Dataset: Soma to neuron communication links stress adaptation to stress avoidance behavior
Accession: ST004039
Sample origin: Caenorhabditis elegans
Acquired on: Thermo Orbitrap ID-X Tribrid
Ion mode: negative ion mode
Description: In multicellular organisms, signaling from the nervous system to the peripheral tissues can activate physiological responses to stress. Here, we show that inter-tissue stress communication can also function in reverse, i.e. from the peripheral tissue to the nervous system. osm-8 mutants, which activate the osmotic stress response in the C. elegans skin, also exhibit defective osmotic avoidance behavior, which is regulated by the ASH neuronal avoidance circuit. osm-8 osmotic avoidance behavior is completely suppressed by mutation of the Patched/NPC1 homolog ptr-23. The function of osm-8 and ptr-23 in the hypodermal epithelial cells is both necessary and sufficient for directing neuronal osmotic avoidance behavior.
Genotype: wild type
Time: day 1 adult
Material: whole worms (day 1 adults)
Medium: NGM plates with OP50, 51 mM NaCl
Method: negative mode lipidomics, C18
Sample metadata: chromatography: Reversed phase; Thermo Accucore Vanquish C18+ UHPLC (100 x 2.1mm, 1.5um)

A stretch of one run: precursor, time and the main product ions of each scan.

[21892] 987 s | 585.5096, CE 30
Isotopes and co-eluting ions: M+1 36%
strong (>30%): 180.772 178.990 176.193 112.642 106.039 68.591

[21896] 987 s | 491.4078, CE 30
strong (>30%): 409.405 113.061 97.066 59.014 56.963

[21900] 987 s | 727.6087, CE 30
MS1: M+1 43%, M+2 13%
strong (>30%): 295.264 281.249 279.235 267.232 121.030

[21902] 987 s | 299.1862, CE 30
strong (>30%): 223.917 217.002 181.795 170.087 159.836 87.009 67.090 59.014

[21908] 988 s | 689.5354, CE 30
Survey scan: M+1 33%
strong (>30%): 383.415 228.878 122.916 81.423 73.598

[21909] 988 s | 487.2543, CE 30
strong (>30%): 87.009 77.133 71.923 62.495 59.014

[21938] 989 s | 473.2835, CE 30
strong (>30%): 473.281
medium (5-30%): 285.103 59.014

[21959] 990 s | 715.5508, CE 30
strong (>30%): 267.233
medium (5-30%): 466.330
weak (<5%): 448.322 267.270

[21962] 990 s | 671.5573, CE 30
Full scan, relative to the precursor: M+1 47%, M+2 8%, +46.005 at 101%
strong (>30%): 611.578
medium (5-30%): 610.566 600.911 381.359 380.354 369.356 368.352 325.316 253.218 241.214
weak (<5%): 269.824 255.786

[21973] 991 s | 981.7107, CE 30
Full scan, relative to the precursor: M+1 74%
strong (>30%): 981.710
medium (5-30%): 848.102 154.027
weak (<5%): 109.081

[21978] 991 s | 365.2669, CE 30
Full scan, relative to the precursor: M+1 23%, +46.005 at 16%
strong (>30%): 283.265 222.225 164.253 138.007 112.464
medium (5-30%): 59.400

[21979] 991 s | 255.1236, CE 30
strong (>30%): 211.134

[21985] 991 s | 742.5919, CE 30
strong (>30%): 281.248 279.233
medium (5-30%): 480.346 280.236
weak (<5%): 478.330 462.335 293.249

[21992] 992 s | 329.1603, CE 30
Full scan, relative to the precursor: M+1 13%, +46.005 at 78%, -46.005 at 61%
strong (>30%): 329.163 59.014
medium (5-30%): 87.008

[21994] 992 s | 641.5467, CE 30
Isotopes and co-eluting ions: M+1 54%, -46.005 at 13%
strong (>30%): 581.561 580.571 114.425 94.997

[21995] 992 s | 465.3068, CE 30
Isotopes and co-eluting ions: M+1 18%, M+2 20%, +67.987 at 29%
strong (>30%): 61.988 59.014
medium (5-30%): 192.728 177.768 149.859 58.643 51.376

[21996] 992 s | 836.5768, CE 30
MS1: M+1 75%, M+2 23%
strong (>30%): 762.647 761.647 281.248
medium (5-30%): 760.639 754.583 442.168 416.005 168.043 99.982

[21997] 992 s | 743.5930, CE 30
strong (>30%): 282.252 281.248 280.236 279.233
medium (5-30%): 481.349 480.345
weak (<5%): 479.335 463.340

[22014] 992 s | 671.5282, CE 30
strong (>30%): 611.577
medium (5-30%): 610.572 575.560 381.357 380.353 369.356 368.352 253.218
weak (<5%): 609.564 563.552 326.314 325.315 254.223

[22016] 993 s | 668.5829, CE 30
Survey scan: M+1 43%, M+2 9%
strong (>30%): 610.571
medium (5-30%): 611.576 609.566 380.353 368.352 253.216
weak (<5%): 608.563 592.562 562.548 325.310

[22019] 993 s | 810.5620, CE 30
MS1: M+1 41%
strong (>30%): 729.563 282.252 281.248
medium (5-30%): 465.317 464.314 447.310
weak (<5%): 728.556 446.305 282.290

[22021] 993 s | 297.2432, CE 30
strong (>30%): 297.244
medium (5-30%): 95.868

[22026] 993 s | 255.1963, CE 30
strong (>30%): 255.233
medium (5-30%): 255.198
weak (<5%): 255.259 255.162

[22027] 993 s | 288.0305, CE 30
strong (>30%): 59.014
medium (5-30%): 227.973 203.973 185.964
weak (<5%): 228.981

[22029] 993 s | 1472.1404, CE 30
strong (>30%): 281.248
medium (5-30%): 742.572 728.558 464.315 279.233
weak (<5%): 480.349 324.115 282.253

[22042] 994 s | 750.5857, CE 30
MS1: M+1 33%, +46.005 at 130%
strong (>30%): 141.017
medium (5-30%): 527.534 485.884 330.127 141.003 139.007

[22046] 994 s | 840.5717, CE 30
strong (>30%): 281.249 231.088
medium (5-30%): 231.116

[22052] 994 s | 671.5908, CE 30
strong (>30%): 611.576
medium (5-30%): 612.583 610.570 609.564 381.356 380.354 369.356 368.351
weak (<5%): 593.564 575.556 326.315 325.312 253.218

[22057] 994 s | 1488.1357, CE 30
strong (>30%): 281.248
medium (5-30%): 758.568 728.557 297.280 295.265
weak (<5%): 759.576 464.316 283.266 282.254

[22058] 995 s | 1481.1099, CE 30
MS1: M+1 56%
strong (>30%): 281.248
medium (5-30%): 729.565 728.560 464.314 446.308 282.252
weak (<5%): 1481.115
